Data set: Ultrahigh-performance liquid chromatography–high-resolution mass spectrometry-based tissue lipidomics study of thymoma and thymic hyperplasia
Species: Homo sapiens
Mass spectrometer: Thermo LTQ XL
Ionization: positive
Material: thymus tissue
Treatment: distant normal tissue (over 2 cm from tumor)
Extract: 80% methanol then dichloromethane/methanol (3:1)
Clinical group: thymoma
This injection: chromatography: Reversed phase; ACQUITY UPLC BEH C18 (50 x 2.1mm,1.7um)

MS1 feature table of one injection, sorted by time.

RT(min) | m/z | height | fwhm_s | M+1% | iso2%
2.29 | 196.801 | 5.3e3 | 7 | - | -
2.29 | 810.589 | 3.1e3 | 10 | 46 | -
2.31 | 962.669 | 3.5e4 | 9 | 68 | 18
2.33 | 972.717 | 3.7e4 | 9 | 49 | 15
2.33 | 566.174 | 2.3e4 | 8 | 28 | 14
2.33 | 934.637 | 1.7e4 | 9 | 56 | 18
2.33 | 144.101 | 1.7e4 | 93 | - | -
2.33 | 816.637 | 8.1e3 | 9 | 44 | -
2.33 | 521.115 | 3.8e3 | 14 | 40 | -
2.33 | 528.496 | 3.6e3 | 10 | 45 | -
2.35 | 180.080 | 3.4e3 | 70 | - | -
2.37 | 125.070 | 5.1e3 | 88 | - | -
2.37 | 284.206 | 4.6e3 | 44 | - | -
2.37 | 534.368 | 3.6e3 | 10 | - | -
2.41 | 116.143 | 3.5e4 | 40 | - | -
2.41 | 324.216 | 3.4e4 | 45 | - | -
2.41 | 660.423 | 1.0e4 | 13 | 49 | -
2.41 | 632.392 | 1.0e4 | 7 | 34 | -
2.41 | 504.358 | 5.0e3 | 8 | 43 | -
2.43 | 145.169 | 7.1e4 | 10 | - | -
2.43 | 772.611 | 7.3e3 | 9 | 39 | -
2.43 | 196.806 | 4.9e3 | 7 | - | -
2.45 | 174.160 | 8.2e4 | 16 | - | -
2.45 | 115.122 | 4.8e4 | 85 | - | -
2.45 | 702.211 | 3.8e4 | 9 | 45 | 25
2.45 | 139.122 | 1.6e4 | 49 | - | -
2.45 | 550.142 | 3.4e3 | 9 | 52 | -
2.45 | 144.138 | 2.7e3 | 9 | - | -
2.45 | 235.180 | 2.6e3 | 41 | - | -
2.47 | 195.122 | 3.2e4 | 44 | - | -
2.47 | 924.658 | 2.2e4 | 9 | 46 | 16
2.47 | 730.242 | 1.5e4 | 9 | 56 | 25
2.49 | 117.138 | 5.0e4 | 76 | 5 | -
2.49 | 130.086 | 2.3e4 | 95 | - | -
2.49 | 123.091 | 5.9e3 | 30 | - | -
2.49 | 196.802 | 5.3e3 | 28 | - | -
2.49 | 198.697 | 3.6e3 | 24 | - | -
2.49 | 138.091 | 3.2e3 | 10 | - | -
2.49 | 766.564 | 3.1e3 | 9 | 63 | -
2.49 | 152.070 | 2.6e3 | 51 | - | -
2.50 | 113.107 | 5.2e4 | 63 | - | -
2.50 | 123.055 | 4.5e4 | 113 | - | -
2.50 | 928.691 | 3.9e4 | 8 | 54 | 15
2.50 | 728.585 | 7.4e3 | 9 | 44 | -
2.50 | 223.148 | 7.2e3 | 27 | - | -
2.50 | 532.185 | 6.3e3 | 8 | 34 | -
2.50 | 112.050 | 4.4e3 | 39 | - | -
2.50 | 146.173 | 3.3e3 | 46 | - | -
2.50 | 588.507 | 3.2e3 | 9 | - | -
2.52 | 144.065 | 3.5e3 | 25 | - | -
2.52 | 146.117 | 3.2e3 | 41 | - | -
2.52 | 406.915 | 2.7e3 | 50 | - | -
2.52 | 265.195 | 2.6e3 | 6 | - | -
2.54 | 250.956 | 5.3e4 | 90 | - | -
2.56 | 111.091 | 3.8e4 | 16 | - | -
2.56 | 141.113 | 2.0e4 | 46 | - | -
2.56 | 143.154 | 1.2e4 | 44 | - | -
2.56 | 136.061 | 9.9e3 | 24 | - | -
2.56 | 410.372 | 4.0e3 | 7 | - | -
2.56 | 129.102 | 3.6e3 | 31 | - | -
2.58 | 130.158 | 2.8e4 | 92 | - | -
2.58 | 267.982 | 1.6e4 | 48 | - | -
2.58 | 430.406 | 6.2e3 | 43 | - | -
2.58 | 198.699 | 3.0e3 | 18 | - | -
2.58 | 455.430 | 2.9e3 | 8 | - | -
2.58 | 173.201 | 2.8e3 | 7 | - | -
2.60 | 145.169 | 7.2e4 | 13 | 5 | -
2.60 | 157.133 | 4.6e3 | 26 | - | -
2.60 | 356.939 | 3.3e3 | 46 | - | -
2.62 | 384.934 | 8.7e3 | 45 | - | -
2.62 | 112.075 | 7.1e3 | 100 | - | -
2.64 | 530.345 | 1.8e4 | 48 | - | -
2.64 | 880.632 | 1.4e4 | 10 | 50 | 14
2.64 | 238.094 | 7.6e3 | 97 | - | -
2.64 | 684.559 | 7.6e3 | 9 | 33 | -
2.68 | 528.497 | 3.4e4 | 8 | 21 | -
2.68 | 544.454 | 6.0e3 | 45 | - | -
2.68 | 312.016 | 4.1e3 | 42 | 26 | -
2.68 | 120.065 | 2.8e3 | 42 | - | -
2.68 | 149.128 | 2.7e3 | 23 | - | -
2.70 | 884.664 | 3.3e4 | 9 | 37 | 12
2.70 | 184.180 | 4.7e3 | 52 | - | -
2.70 | 325.219 | 4.3e3 | 41 | - | -
2.70 | 791.559 | 3.2e3 | 24 | - | -
2.72 | 111.091 | 3.8e4 | 22 | - | -
2.72 | 445.366 | 3.7e4 | 10 | 16 | -
2.72 | 103.122 | 2.5e4 | 16 | - | -
2.72 | 294.981 | 6.6e3 | 43 | - | -
2.72 | 240.268 | 5.7e3 | 9 | - | -
2.74 | 150.112 | 9.7e3 | 40 | - | -
2.74 | 640.533 | 7.5e3 | 9 | 41 | -
2.74 | 241.252 | 3.0e3 | 10 | - | -
2.75 | 174.160 | 8.3e4 | 32 | - | -
2.75 | 121.122 | 4.7e4 | 17 | - | -
2.75 | 516.424 | 3.6e4 | 9 | 18 | -
2.75 | 479.491 | 7.4e3 | 7 | 32 | -
2.75 | 790.556 | 7.3e3 | 19 | - | -
2.75 | 119.089 | 4.0e3 | 97 | - | -
2.75 | 283.299 | 3.2e3 | 7 | - | -
2.77 | 429.404 | 3.5e4 | 39 | - | -
2.77 | 116.106 | 1.4e4 | 55 | - | -
2.77 | 265.008 | 1.1e4 | 49 | - | -
2.79 | 221.060 | 1.1e4 | 46 | - | -
2.79 | 144.982 | 4.3e3 | 9 | - | -
2.81 | 774.561 | 6.7e3 | 9 | 41 | -
2.81 | 464.371 | 6.5e3 | 17 | - | -
2.83 | 836.605 | 7.3e3 | 8 | 47 | -
2.85 | 596.507 | 7.6e3 | 8 | 31 | -
2.85 | 488.392 | 6.0e3 | 20 | 29 | -
2.85 | 196.798 | 5.2e3 | 11 | - | -
2.87 | 314.268 | 2.7e3 | 54 | - | -
2.89 | 752.631 | 3.7e3 | 12 | 49 | -
2.89 | 475.355 | 3.7e3 | 11 | - | -
2.91 | 198.688 | 3.3e3 | 5 | - | -
2.92 | 514.366 | 3.2e4 | 15 | - | -
2.92 | 338.331 | 2.0e4 | 11 | - | -
2.92 | 840.637 | 1.7e4 | 10 | 34 | -
2.92 | 676.649 | 1.5e4 | 10 | 25 | -
2.92 | 675.589 | 7.8e3 | 10 | 69 | -
2.92 | 273.493 | 6.2e3 | 8 | - | -
2.92 | 675.574 | 5.2e3 | 8 | - | -
2.92 | 675.525 | 4.8e3 | 7 | - | -
2.92 | 508.353 | 4.7e3 | 12 | - | -
2.92 | 759.626 | 3.9e3 | 11 | - | -
2.92 | 589.291 | 3.7e3 | 15 | - | -
2.92 | 675.508 | 3.7e3 | 10 | 69 | -
2.92 | 198.692 | 3.6e3 | 20 | - | -
2.92 | 338.303 | 3.5e3 | 10 | - | -
2.92 | 338.294 | 3.4e3 | 7 | - | -
2.92 | 198.690 | 3.3e3 | 24 | - | -
2.92 | 338.391 | 3.2e3 | 7 | - | -
2.92 | 529.422 | 3.0e3 | 12 | - | -
2.92 | 419.314 | 2.7e3 | 15 | - | -
2.94 | 1029.908 | 2.2e4 | 7 | 64 | 23
2.94 | 649.659 | 1.8e4 | 9 | 36 | 10
2.94 | 422.293 | 1.1e4 | 13 | - | -
2.94 | 466.306 | 9.2e3 | 9 | - | -
2.94 | 552.481 | 5.5e3 | 10 | - | -
2.94 | 772.545 | 4.1e3 | 15 | - | -
2.94 | 501.427 | 3.7e3 | 10 | - | -
2.94 | 458.376 | 3.6e3 | 13 | - | -
2.94 | 618.225 | 3.6e3 | 7 | - | -
2.94 | 676.772 | 3.2e3 | 7 | - | -
2.94 | 196.720 | 2.8e3 | 11 | - | -
2.96 | 697.655 | 5.9e4 | 6 | 36 | 9
2.96 | 735.653 | 5.1e4 | 8 | 38 | 10
2.96 | 777.699 | 2.6e4 | 7 | 44 | 11
2.96 | 283.741 | 9.1e3 | 12 | - | -
2.96 | 925.620 | 7.8e3 | 9 | 55 | -
2.96 | 522.296 | 5.4e3 | 6 | - | -
2.96 | 198.699 | 5.4e3 | 6 | - | -
2.96 | 805.694 | 5.3e3 | 5 | - | -
2.96 | 169.172 | 5.0e3 | 9 | - | -
2.96 | 105.042 | 5.0e3 | 7 | - | -
2.96 | 486.371 | 4.4e3 | 15 | - | -
2.96 | 618.239 | 3.3e3 | 16 | - | -
2.96 | 303.294 | 2.6e3 | 10 | - | -
2.96 | 406.328 | 2.6e3 | 6 | - | -
2.96 | 174.127 | 2.5e3 | 17 | - | -
2.97 | 121.122 | 5.9e4 | 6 | - | -
2.97 | 676.661 | 3.8e4 | 7 | 12 | -
2.97 | 676.703 | 3.0e4 | 9 | 23 | -
2.97 | 763.646 | 1.1e4 | 5 | 48 | -
2.97 | 494.301 | 1.1e4 | 10 | 27 | -
2.97 | 339.353 | 1.0e4 | 9 | - | -
2.97 | 168.921 | 9.5e3 | 9 | - | -
2.97 | 791.641 | 8.9e3 | 8 | 48 | -
2.97 | 339.334 | 6.4e3 | 11 | - | -
2.97 | 897.626 | 6.1e3 | 9 | 62 | -
2.97 | 677.656 | 5.9e3 | 9 | - | -
2.97 | 676.617 | 5.6e3 | 11 | - | -
2.97 | 429.334 | 4.3e3 | 12 | - | -
2.97 | 376.296 | 3.2e3 | 7 | - | -
2.97 | 656.277 | 2.8e3 | 9 | - | -
2.97 | 241.501 | 2.6e3 | 16 | - | -
2.97 | 315.430 | 2.5e3 | 9 | - | -
2.97 | 542.470 | 2.5e3 | 6 | - | -
2.99 | 196.800 | 9.7e3 | 9 | - | -
2.99 | 338.360 | 8.8e3 | 7 | - | -
2.99 | 675.763 | 8.5e3 | 10 | 55 | -
2.99 | 528.418 | 8.5e3 | 13 | - | -
2.99 | 515.369 | 7.4e3 | 13 | - | -
2.99 | 198.695 | 6.2e3 | 14 | - | -
2.99 | 338.371 | 5.1e3 | 10 | - | -
2.99 | 794.770 | 4.6e3 | 15 | - | -
2.99 | 312.325 | 3.9e3 | 14 | - | -
2.99 | 429.325 | 3.7e3 | 7 | - | -
2.99 | 965.976 | 3.4e3 | 7 | - | -
3.01 | 675.715 | 1.6e4 | 11 | 51 | 44
3.01 | 675.620 | 9.7e3 | 11 | 45 | -
3.01 | 427.355 | 4.6e3 | 11 | - | -
3.01 | 610.269 | 4.3e3 | 11 | - | -
3.02 | 500.423 | 1.1e4 | 13 | - | -
3.02 | 196.802 | 9.2e3 | 9 | - | -
3.02 | 198.697 | 6.2e3 | 11 | - | -
3.02 | 454.309 | 5.8e3 | 11 | - | -
3.02 | 446.374 | 5.7e3 | 15 | - | -
3.02 | 498.334 | 3.6e3 | 17 | - | -
3.02 | 497.314 | 3.1e3 | 11 | - | -
3.02 | 484.503 | 2.7e3 | 12 | - | -
3.04 | 588.288 | 1.2e4 | 16 | - | -
3.04 | 560.293 | 3.8e3 | 18 | - | -
3.04 | 907.256 | 3.0e3 | 150 | - | -
3.04 | 370.294 | 2.9e3 | 31 | - | -
3.04 | 167.154 | 2.8e3 | 13 | - | -
3.11 | 111.091 | 4.1e4 | 91 | - | -
3.11 | 194.060 | 4.9e3 | 54 | - | -
3.11 | 129.101 | 3.4e3 | 18 | - | -
3.13 | 508.455 | 6.5e3 | 9 | - | -
3.13 | 774.560 | 4.5e3 | 12 | 45 | -
3.13 | 166.086 | 4.2e3 | 27 | - | -
3.15 | 145.169 | 7.3e4 | 10 | - | -
3.15 | 284.206 | 2.9e3 | 60 | - | -
3.17 | 115.122 | 4.9e4 | 13 | - | -
3.17 | 796.611 | 1.2e4 | 10 | 40 | 11
3.21 | 139.122 | 1.6e4 | 80 | - | -
3.21 | 596.220 | 4.9e3 | 10 | 35 | 25
3.21 | 630.187 | 3.9e3 | 9 | 51 | -
3.23 | 427.424 | 2.0e4 | 9 | 19 | -
3.23 | 670.465 | 7.6e3 | 14 | 34 | -
3.23 | 642.433 | 3.1e3 | 8 | 51 | -
3.24 | 350.341 | 1.6e4 | 8 | 17 | -
3.24 | 149.128 | 2.8e3 | 7 | - | -
3.26 | 113.107 | 5.4e4 | 21 | - | -
3.26 | 464.428 | 3.6e3 | 8 | - | -
3.26 | 382.366 | 3.2e3 | 7 | - | -
3.28 | 145.169 | 7.2e4 | 9 | - | -
3.28 | 468.475 | 1.0e4 | 9 | 23 | -
3.28 | 134.986 | 8.1e3 | 65 | - | -
3.28 | 580.513 | 3.0e3 | 8 | - | -
3.34 | 698.496 | 7.6e3 | 12 | 44 | -
3.34 | 151.061 | 6.9e3 | 143 | - | -
3.34 | 772.545 | 4.3e3 | 13 | 44 | -
3.34 | 536.501 | 2.8e3 | 13 | 52 | -
3.36 | 196.802 | 5.3e3 | 7 | - | -
3.36 | 965.978 | 4.5e3 | 20 | - | -
3.36 | 832.239 | 3.2e3 | 15 | - | -
3.38 | 265.007 | 1.0e4 | 85 | - | -
3.38 | 240.180 | 1.0e4 | 63 | - | -
3.38 | 196.803 | 5.1e3 | 7 | - | -
3.38 | 994.996 | 2.6e3 | 26 | - | -
3.40 | 110.059 | 1.8e4 | 495 | - | -
3.40 | 460.267 | 9.3e3 | 61 | - | -
3.40 | 201.008 | 4.7e3 | 67 | - | -
3.40 | 661.426 | 3.7e3 | 13 | - | -
3.42 | 488.392 | 3.3e4 | 10 | 17 | -
3.42 | 433.365 | 5.4e3 | 9 | - | -
3.42 | 420.402 | 2.7e3 | 9 | - | -
3.42 | 174.054 | 2.6e3 | 38 | - | -
3.44 | 117.138 | 4.7e4 | 22 | 4 | -
3.44 | 434.374 | 2.6e4 | 12 | 20 | -
3.44 | 141.138 | 5.0e3 | 67 | - | -
3.46 | 145.169 | 7.6e4 | 9 | - | -
3.46 | 109.075 | 8.2e3 | 71 | - | -
3.46 | 660.423 | 7.5e3 | 38 | - | -
3.46 | 752.584 | 5.2e3 | 9 | 45 | -
3.46 | 128.070 | 4.3e3 | 40 | - | -
3.46 | 149.128 | 3.8e3 | 27 | - | -
3.48 | 415.355 | 1.0e4 | 9 | 16 | -
3.48 | 227.164 | 3.0e3 | 7 | - | -
3.51 | 151.096 | 1.3e4 | 82 | - | -
3.53 | 600.553 | 2.8e3 | 12 | - | -
3.55 | 114.065 | 8.0e3 | 77 | - | -
3.55 | 111.055 | 3.9e3 | 17 | - | -
3.55 | 130.122 | 3.6e3 | 30 | - | -
3.55 | 116.126 | 2.6e3 | 51 | - | -
3.55 | 476.407 | 2.6e3 | 7 | - | -
3.57 | 126.054 | 1.1e4 | 90 | - | -
3.57 | 172.133 | 8.1e3 | 86 | - | -
3.57 | 184.180 | 5.5e3 | 30 | - | -
3.57 | 950.633 | 3.5e3 | 37 | - | -
3.57 | 462.392 | 3.0e3 | 9 | 25 | -
3.57 | 816.569 | 2.5e3 | 13 | - | -
3.59 | 112.075 | 7.8e3 | 88 | - | -
3.61 | 125.107 | 2.7e4 | 679 | - | -
3.61 | 508.433 | 4.0e3 | 13 | 32 | -
3.61 | 951.636 | 3.7e3 | 17 | - | -
3.63 | 652.512 | 3.8e3 | 10 | - | -
3.67 | 196.802 | 5.1e3 | 10 | - | -
3.67 | 184.073 | 4.4e3 | 45 | - | -
3.67 | 624.160 | 2.6e3 | 13 | 49 | -
3.69 | 640.192 | 1.4e4 | 13 | 42 | 27
3.69 | 950.969 | 7.8e3 | 7 | - | -
3.69 | 113.070 | 6.4e3 | 71 | - | -
3.69 | 172.096 | 3.4e3 | 17 | - | -
3.69 | 143.081 | 3.4e3 | 38 | - | -
3.71 | 115.122 | 4.8e4 | 44 | - | -
3.71 | 116.106 | 1.5e4 | 82 | - | -
3.73 | 498.485 | 9.9e3 | 10 | 36 | -
3.73 | 935.961 | 5.5e3 | 16 | 127 | -
3.73 | 708.559 | 3.5e3 | 8 | - | -
3.74 | 552.194 | 1.1e4 | 9 | 23 | 20
3.74 | 615.157 | 5.3e3 | 13 | - | -
3.74 | 231.116 | 4.0e3 | 28 | - | -
3.74 | 260.222 | 3.0e3 | 19 | - | -
3.76 | 556.528 | 4.2e4 | 9 | 21 | 4
3.76 | 150.112 | 7.6e3 | 58 | - | -
3.76 | 196.800 | 4.8e3 | 10 | - | -
3.78 | 951.303 | 4.0e3 | 35 | - | -
3.80 | 104.070 | 3.1e4 | 819 | - | -
3.80 | 531.348 | 4.6e3 | 72 | - | -
3.80 | 590.424 | 2.9e3 | 7 | - | -
3.82 | 457.434 | 2.8e3 | 48 | - | -
3.84 | 304.299 | 5.1e3 | 276 | - | -
3.86 | 123.055 | 4.5e4 | 72 | - | -
3.86 | 141.113 | 1.8e4 | 83 | - | -
3.86 | 921.283 | 6.1e3 | 22 | 160 | -
3.86 | 936.961 | 4.1e3 | 23 | - | -
3.88 | 906.608 | 7.0e3 | 25 | 138 | -
3.88 | 352.247 | 2.8e3 | 32 | - | -
3.96 | 174.160 | 8.2e4 | 16 | - | -
3.96 | 195.122 | 2.4e4 | 33 | - | -
3.98 | 117.138 | 4.8e4 | 10 | - | -
3.98 | 891.934 | 7.7e3 | 27 | 149 | -
3.98 | 402.392 | 4.0e3 | 54 | 27 | -
3.98 | 356.351 | 3.8e3 | 25 | - | -
3.98 | 876.583 | 2.9e3 | 21 | - | -
4.00 | 892.935 | 6.1e3 | 18 | - | -
4.01 | 145.169 | 7.4e4 | 8 | - | -
4.01 | 670.466 | 7.1e4 | 7 | 30 | 6
4.01 | 113.107 | 5.1e4 | 27 | - | -
4.01 | 726.527 | 4.8e3 | 8 | 53 | -
4.03 | 877.926 | 1.2e4 | 23 | 10 | -
4.03 | 892.600 | 8.4e3 | 23 | - | -
4.03 | 876.249 | 3.5e3 | 13 | - | -
4.07 | 878.260 | 6.8e3 | 23 | - | -
4.07 | 181.133 | 2.6e3 | 7 | - | -
4.07 | 600.553 | 2.6e3 | 8 | - | -
4.09 | 776.229 | 1.9e4 | 8 | 52 | 29
4.09 | 877.257 | 1.1e4 | 24 | 124 | -
4.09 | 804.260 | 8.7e3 | 7 | 57 | 41
4.09 | 878.595 | 4.3e3 | 16 | - | -
4.11 | 862.916 | 1.4e4 | 21 | - | -
4.11 | 438.347 | 3.3e3 | 8 | - | -
4.11 | 624.600 | 2.9e3 | 7 | 45 | -
4.11 | 547.517 | 2.8e3 | 8 | - | -
4.11 | 492.459 | 2.5e3 | 10 | - | -
4.13 | 121.122 | 7.0e4 | 14 | - | -
4.13 | 123.055 | 4.6e4 | 12 | - | -
4.15 | 198.698 | 3.6e3 | 9 | - | -
4.17 | 388.341 | 3.7e3 | 17 | - | -
4.19 | 469.363 | 1.7e4 | 8 | 25 | -
4.19 | 893.756 | 1.6e4 | 7 | 51 | 17
4.20 | 392.286 | 1.8e4 | 17 | 9 | -
4.20 | 915.738 | 1.0e4 | 8 | 69 | 23
4.20 | 196.800 | 5.7e3 | 20 | - | -
4.22 | 863.251 | 1.1e4 | 19 | - | -
4.22 | 464.408 | 7.4e3 | 9 | 31 | -
4.22 | 774.561 | 3.2e3 | 15 | 52 | -
4.22 | 863.919 | 2.7e3 | 25 | - | -
4.24 | 862.581 | 1.1e4 | 23 | 58 | -
4.24 | 833.232 | 9.0e3 | 18 | 72 | -
4.24 | 158.081 | 3.2e3 | 9 | - | -
4.24 | 812.886 | 2.6e3 | 19 | - | -
4.26 | 847.906 | 9.7e3 | 17 | 167 | -
4.26 | 196.797 | 5.5e3 | 8 | - | -
4.28 | 143.154 | 1.1e4 | 80 | - | -
4.28 | 445.366 | 3.7e3 | 15 | - | -
4.28 | 812.550 | 3.7e3 | 12 | - | -
4.30 | 145.169 | 7.4e4 | 14 | - | -
4.30 | 504.439 | 1.0e4 | 7 | 24 | -
4.30 | 848.909 | 4.8e3 | 19 | - | -
4.30 | 813.220 | 4.0e3 | 9 | - | -
4.30 | 812.563 | 2.7e3 | 6 | - | -
4.32 | 833.566 | 1.4e4 | 15 | 104 | -
4.32 | 819.591 | 4.0e3 | 9 | - | -
4.32 | 849.244 | 2.8e3 | 19 | - | -
4.33 | 797.876 | 5.4e3 | 14 | 115 | -
4.33 | 833.241 | 4.4e3 | 8 | - | -
4.33 | 356.939 | 3.8e3 | 39 | - | -
4.33 | 803.596 | 3.3e3 | 13 | - | -
4.35 | 818.556 | 8.2e3 | 19 | 127 | -
4.35 | 848.585 | 5.5e3 | 6 | - | -
4.35 | 427.355 | 3.9e3 | 12 | - | -
4.35 | 834.567 | 3.2e3 | 10 | - | -
4.39 | 121.122 | 8.1e4 | 7 | - | -
4.39 | 819.224 | 8.6e3 | 19 | - | -
4.41 | 512.474 | 1.8e4 | 9 | 53 | -
4.41 | 512.528 | 1.7e4 | 8 | - | -
4.41 | 512.534 | 1.4e4 | 12 | 52 | -
4.41 | 512.443 | 7.6e3 | 10 | - | -
4.42 | 513.486 | 1.9e4 | 7 | 11 | -
4.42 | 513.521 | 1.6e4 | 10 | 16 | -
4.42 | 783.545 | 6.8e3 | 7 | 22 | -
4.42 | 411.429 | 4.8e3 | 9 | - | -
4.42 | 128.378 | 3.7e3 | 8 | - | -
4.42 | 848.253 | 3.7e3 | 4 | - | -
4.44 | 366.372 | 9.3e3 | 7 | - | -
4.44 | 128.127 | 8.6e3 | 10 | - | -
4.44 | 818.587 | 7.8e3 | 17 | - | -
4.44 | 800.576 | 6.6e3 | 12 | - | -
4.44 | 513.538 | 5.3e3 | 6 | - | -
4.44 | 612.533 | 4.7e3 | 7 | - | -
4.44 | 798.546 | 4.3e3 | 14 | 88 | -
4.44 | 789.205 | 4.0e3 | 24 | 166 | -
4.44 | 1197.307 | 3.7e3 | 14 | - | -
4.44 | 513.854 | 2.9e3 | 8 | - | -
4.44 | 834.571 | 2.8e3 | 9 | - | -
4.46 | 145.169 | 8.2e4 | 6 | - | -
4.46 | 340.356 | 2.3e4 | 6 | 16 | -
